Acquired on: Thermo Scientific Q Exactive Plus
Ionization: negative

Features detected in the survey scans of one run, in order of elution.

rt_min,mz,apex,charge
12.15,535.3642,9.4e4,-
12.17,329.2338,4.5e5,-
12.17,393.2287,3.0e5,1
12.17,255.1606,2.3e5,-
12.17,583.2934,9.6e4,-
12.17,539.2693,7.6e4,-
12.17,396.2438,7.4e4,-
12.18,422.3128,3.1e5,-
12.18,421.2601,1.9e5,1
12.18,389.2700,1.5e5,-
12.18,467.2648,1.5e5,-
12.18,445.2963,1.2e5,-
12.18,293.1763,1.1e5,-
12.18,461.2914,1.0e5,1
12.19,495.2795,3.1e5,1
12.19,520.3282,1.9e5,-
12.19,391.2857,1.8e5,1
12.19,651.1934,9.3e4,-
12.19,539.3048,8.5e4,-
12.21,311.1868,4.6e5,-
12.21,553.3207,2.7e5,1
12.21,465.2864,1.8e5,1
12.21,415.2494,1.0e5,-
12.22,353.0833,8.7e5,-
12.22,451.2708,6.2e5,1
12.22,187.1342,5.9e5,-
12.22,405.2650,5.8e5,1
12.22,313.0722,5.0e5,-
12.22,470.2761,4.6e5,1
12.22,442.0724,3.5e5,-
12.22,495.2427,3.2e5,1
12.22,443.2572,2.6e5,-
12.22,593.1302,2.5e5,-
12.22,157.0871,2.3e5,-
12.22,403.1743,2.1e5,-
12.22,464.0930,2.0e5,-
12.22,553.2112,1.9e5,-
12.22,441.1956,1.9e5,-
12.22,162.0685,1.4e5,-
12.22,375.1853,1.3e5,-
12.22,177.0918,1.3e5,-
12.22,435.1121,1.1e5,-
12.22,420.2033,9.6e4,-
12.22,541.3196,7.9e4,-
12.22,399.2210,7.3e4,-
12.23,475.2682,8.8e5,1
12.23,492.2967,7.8e5,1
12.23,465.3048,6.3e5,1
12.23,907.5238,2.3e5,-
12.23,538.2102,1.5e5,-
12.23,538.2481,1.4e5,1
12.23,507.2052,1.3e5,-
12.23,492.2594,1.3e5,1
12.23,96.9601,1.2e5,-
12.23,96.9584,1.1e5,-
12.23,377.1974,1.1e5,-
12.23,113.3094,9.6e4,-
12.23,489.2861,8.8e4,1
12.23,399.2757,8.6e4,-
12.23,315.1369,7.4e4,-
12.25,521.2197,4.9e5,1
12.25,214.8803,2.7e5,-
12.25,197.8082,2.3e5,-
12.25,377.2339,2.3e5,1
12.25,195.8110,1.8e5,-
12.25,475.2141,1.4e5,-
12.25,599.1622,1.4e5,1
12.25,199.8053,1.3e5,-
12.25,560.2304,1.3e5,-
12.25,224.8273,1.0e5,-
12.25,555.3547,9.6e4,-
12.25,222.8303,8.7e4,-
12.25,216.8772,8.0e4,-
12.25,465.2322,8.0e4,-
12.26,479.2480,1.4e5,-
12.26,389.2702,1.2e5,-
12.27,448.3073,8.1e5,1
12.27,416.1986,4.2e5,1
12.27,506.3346,2.2e5,-
12.27,417.0539,1.7e5,-
12.27,443.0993,1.5e5,-
12.27,84.9908,9.7e4,-
12.29,637.1567,7.7e5,1
12.29,360.2761,3.5e5,1
12.29,101.9809,3.0e5,-
12.29,285.2076,2.7e5,-
12.29,619.2779,1.6e5,-
12.29,497.2584,1.4e5,-
12.29,279.1605,7.8e4,-
12.30,431.1714,2.2e5,-
12.30,492.3334,2.0e5,1
12.31,315.2542,7.8e5,1
12.31,269.1761,3.9e5,-
12.31,515.2687,2.3e5,1
12.31,537.3249,1.9e5,1
12.33,417.2650,5.4e5,-
12.33,459.2732,4.2e5,-
12.33,571.2948,2.8e5,1
12.33,529.2844,2.6e5,-
12.33,509.2941,2.5e5,1
